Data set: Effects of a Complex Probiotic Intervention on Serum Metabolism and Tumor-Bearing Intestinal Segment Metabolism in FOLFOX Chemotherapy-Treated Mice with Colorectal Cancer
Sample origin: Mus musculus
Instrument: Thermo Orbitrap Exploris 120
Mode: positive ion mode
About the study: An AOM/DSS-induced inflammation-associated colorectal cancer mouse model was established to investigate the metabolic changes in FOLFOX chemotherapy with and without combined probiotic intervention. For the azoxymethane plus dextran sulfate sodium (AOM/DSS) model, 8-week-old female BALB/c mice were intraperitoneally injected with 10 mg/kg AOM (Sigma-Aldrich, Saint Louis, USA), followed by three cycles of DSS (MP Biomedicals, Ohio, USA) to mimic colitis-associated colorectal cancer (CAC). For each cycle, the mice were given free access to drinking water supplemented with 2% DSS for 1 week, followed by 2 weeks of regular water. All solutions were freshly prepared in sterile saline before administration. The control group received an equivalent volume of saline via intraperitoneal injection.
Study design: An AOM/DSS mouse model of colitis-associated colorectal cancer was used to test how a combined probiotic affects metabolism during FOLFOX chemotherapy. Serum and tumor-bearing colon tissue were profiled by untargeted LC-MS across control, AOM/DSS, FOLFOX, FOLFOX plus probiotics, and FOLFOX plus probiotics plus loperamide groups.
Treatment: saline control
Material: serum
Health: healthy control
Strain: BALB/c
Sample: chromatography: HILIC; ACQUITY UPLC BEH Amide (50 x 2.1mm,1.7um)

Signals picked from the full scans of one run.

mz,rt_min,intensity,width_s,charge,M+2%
130.086,0.75,5.8e5,9,-,-
191.081,0.75,5.7e5,31,-,-
770.483,0.75,5.0e5,16,-,-
902.576,0.75,4.5e5,34,1,-
300.289,0.75,4.4e5,4,-,-
177.066,0.75,3.7e5,31,-,-
137.071,0.75,3.4e5,26,-,-
147.055,0.75,3.2e5,31,-,-
272.185,0.75,3.1e5,15,-,-
97.076,0.75,2.6e5,40,-,-
325.104,0.75,2.6e5,4,-,-
234.149,0.75,2.5e5,5,-,-
181.108,0.75,2.4e5,6,-,-
198.185,0.75,2.3e5,4,-,-
101.071,0.75,2.1e5,37,-,-
627.534,0.75,2.1e5,36,-,-
208.133,0.75,1.9e5,5,-,-
180.175,0.75,1.9e5,3,-,-
228.123,0.75,1.8e5,4,-,-
521.420,0.75,1.6e5,9,-,-
137.046,0.75,1.4e5,3,-,-
144.102,0.75,1.3e5,21,-,-
141.102,0.75,1.3e5,11,-,-
785.499,0.75,1.3e5,12,-,-
167.093,0.76,1.2e6,5,-,-
465.285,0.76,4.5e5,10,-,-
307.108,0.76,3.5e5,31,-,-
135.044,0.76,2.8e5,27,-,-
464.283,0.76,2.7e5,11,-,-
174.079,0.76,2.2e5,21,-,-
251.077,0.76,1.8e5,3,-,-
712.453,0.76,1.4e5,7,-,-
882.508,0.76,1.3e5,9,1,-
714.469,0.76,1.2e5,4,-,-
170.071,0.77,6.2e5,29,-,-
85.076,0.77,4.9e5,29,-,-
140.118,0.77,4.5e5,39,-,-
306.124,0.77,3.7e5,30,-,-
219.095,0.77,3.6e5,27,-,-
207.076,0.77,2.8e5,23,-,-
517.331,0.77,2.6e5,12,-,-
482.294,0.77,2.0e5,11,-,-
865.529,0.77,1.6e5,13,-,-
438.378,0.77,1.5e5,53,-,-
522.286,0.77,1.5e5,10,-,-
909.535,0.77,1.5e5,12,-,-
279.093,0.77,1.5e5,49,-,-
109.059,0.77,1.3e5,24,-,-
125.071,0.79,7.4e5,40,-,-
804.607,0.79,7.4e5,11,1,-
146.980,0.79,3.8e5,27,-,-
181.097,0.79,3.0e5,6,-,-
157.076,0.79,2.7e5,32,-,-
245.095,0.79,2.5e5,5,-,-
501.307,0.79,2.2e5,9,-,-
148.060,0.79,1.9e5,31,-,-
174.128,0.79,1.7e5,30,-,-
344.316,0.79,1.7e5,3,-,-
818.586,0.79,1.3e5,5,-,-
801.684,0.79,1.3e5,3,-,-
167.081,0.80,6.2e5,29,-,-
146.060,0.80,3.9e5,31,-,-
524.371,0.80,3.5e5,20,-,-
767.541,0.80,3.3e5,12,-,-
221.092,0.80,3.2e5,21,-,-
881.504,0.80,2.7e5,11,-,-
771.486,0.80,2.6e5,17,-,-
487.299,0.80,2.5e5,12,-,-
465.787,0.80,1.9e5,9,-,-
72.044,0.80,1.6e5,7,-,-
128.071,0.80,1.5e5,27,-,-
139.123,0.80,1.4e5,41,-,-
124.087,0.80,1.3e5,28,-,-
867.541,0.80,1.2e5,4,-,-
211.119,0.80,1.2e5,4,-,-
309.123,0.80,1.1e5,24,-,-
805.588,0.80,9.8e4,5,-,-
242.175,0.81,7.6e5,7,-,-
289.031,0.81,6.5e5,5,-,-
100.039,0.81,3.6e5,5,-,-
445.288,0.81,2.6e5,13,-,-
318.300,0.81,2.2e5,9,-,-
1046.593,0.81,2.0e5,4,-,-
139.050,0.81,2.0e5,4,-,-
282.119,0.81,1.6e5,4,-,-
102.055,0.81,1.5e5,34,-,-
577.482,0.81,1.3e5,9,-,-
818.632,0.81,1.2e5,10,-,-
232.118,0.81,1.0e5,4,-,-
209.074,0.82,1.7e6,5,1,-
311.013,0.82,4.4e5,5,-,-
326.987,0.82,3.7e5,5,-,-
173.067,0.82,3.1e5,5,-,-
339.214,0.82,2.3e5,5,-,-
100.076,0.82,2.2e5,39,-,-
447.311,0.82,1.3e5,3,-,-
171.055,0.82,1.1e5,25,-,-
493.389,0.82,1.1e5,7,-,-
774.563,0.83,9.3e5,13,1,-
118.086,0.83,2.9e5,29,-,-
308.139,0.83,2.3e5,6,-,-
174.022,0.83,1.7e5,4,-,-
772.494,0.83,1.4e5,15,-,-
510.415,0.83,1.3e5,4,-,-
893.562,0.83,1.1e5,6,-,-
821.650,0.83,1.0e5,11,-,-
878.575,0.83,8.8e4,5,-,-
776.580,0.84,2.1e6,11,1,-
519.404,0.84,6.0e5,3,1,-
121.032,0.84,2.3e5,22,-,-
790.557,0.84,2.1e5,10,-,-
372.274,0.84,1.9e5,5,-,-
536.430,0.84,1.7e5,5,-,-
223.169,0.84,1.6e5,13,-,-
416.300,0.84,1.4e5,7,-,-
501.394,0.84,1.4e5,9,-,-
159.092,0.84,1.3e5,7,-,-
294.170,0.84,1.1e5,3,-,-
86.287,0.84,7.7e4,3,-,-
237.148,0.85,4.5e5,8,-,-
188.201,0.85,2.4e5,6,-,-
301.216,0.85,1.7e5,3,-,-
319.227,0.85,1.6e5,9,-,-
517.388,0.85,1.6e5,3,-,-
467.301,0.85,1.6e5,11,-,-
459.177,0.85,1.3e5,6,-,-
541.387,0.85,1.3e5,5,-,-
561.488,0.85,1.2e5,3,-,-
552.425,0.85,1.2e5,3,-,-
579.499,0.85,1.1e5,4,-,-
333.206,0.85,1.1e5,12,-,-
320.103,0.85,1.1e5,22,-,-
351.216,0.85,9.9e4,9,-,-
377.230,0.85,9.6e4,11,-,-
175.082,0.86,2.1e6,5,-,-
103.050,0.86,8.5e5,5,-,-
257.059,0.86,2.6e5,5,-,-
209.023,0.86,1.9e5,9,-,-
390.156,0.86,1.9e5,27,-,-
166.050,0.86,1.8e5,9,-,-
152.071,0.86,1.4e5,26,-,-
107.967,0.86,1.3e5,4,-,-
289.183,0.86,1.3e5,11,-,-
505.425,0.86,1.2e5,5,-,-
180.088,0.86,1.1e5,3,-,-
139.915,0.86,1.0e5,4,-,-
417.117,0.86,9.4e4,3,-,-
197.064,0.87,1.8e6,6,1,-
88.076,0.87,1.4e6,32,-,-
144.982,0.87,8.2e5,27,-,-
213.038,0.87,4.3e5,6,-,-
115.050,0.87,3.4e5,5,-,-
110.071,0.87,2.9e5,35,-,-
97.040,0.87,2.5e5,35,-,-
85.040,0.87,2.5e5,5,-,-
189.066,0.87,2.4e5,30,-,-
132.987,0.87,1.7e5,9,-,-
303.124,0.87,1.4e5,27,-,-
227.994,0.87,1.2e5,10,-,-
312.217,0.87,1.2e5,7,-,-
287.077,0.87,1.2e5,25,-,-
102.066,0.87,1.2e5,3,-,-
205.086,0.87,1.1e5,25,-,-
148.961,0.87,1.1e5,7,-,-
106.040,0.87,1.1e5,21,-,-
345.231,0.87,1.0e5,15,-,-
920.587,0.87,1.0e5,19,-,-
142.061,0.87,9.4e4,3,-,-
270.112,0.88,2.1e5,29,-,-
239.164,0.88,2.0e5,4,-,-
235.119,0.88,2.0e5,7,-,-
193.046,0.88,9.8e4,5,-,-
822.650,0.88,9.4e4,7,-,-
686.439,0.88,8.8e4,7,-,-
110.060,0.88,7.5e4,11,-,-
253.093,0.90,2.7e5,5,-,-
311.183,0.90,1.6e5,3,-,-
475.282,0.90,9.3e4,3,-,-
531.308,0.90,8.6e4,10,-,-
213.059,0.91,5.6e5,5,-,-
511.303,0.91,2.7e5,17,-,-
493.292,0.91,2.1e5,17,-,-
143.081,0.91,1.9e5,7,-,-
291.049,0.91,1.6e5,5,-,-
851.638,0.91,1.5e5,26,-,-
191.077,0.91,1.5e5,4,-,-
154.097,0.91,1.3e5,7,-,-
678.470,0.91,1.3e5,15,-,-
275.075,0.91,1.1e5,3,-,-
311.129,0.91,9.3e4,14,-,-
769.595,0.91,9.1e4,6,-,-
239.149,0.91,8.2e4,6,-,-
218.092,0.92,2.9e6,28,-,-
220.108,0.92,5.0e5,42,-,-
357.279,0.92,3.2e5,3,-,-
329.140,0.92,3.0e5,15,-,-
393.225,0.92,2.7e5,11,-,-
202.216,0.92,2.6e5,6,-,-
90.055,0.92,2.6e5,31,-,-
229.033,0.92,2.5e5,4,-,-
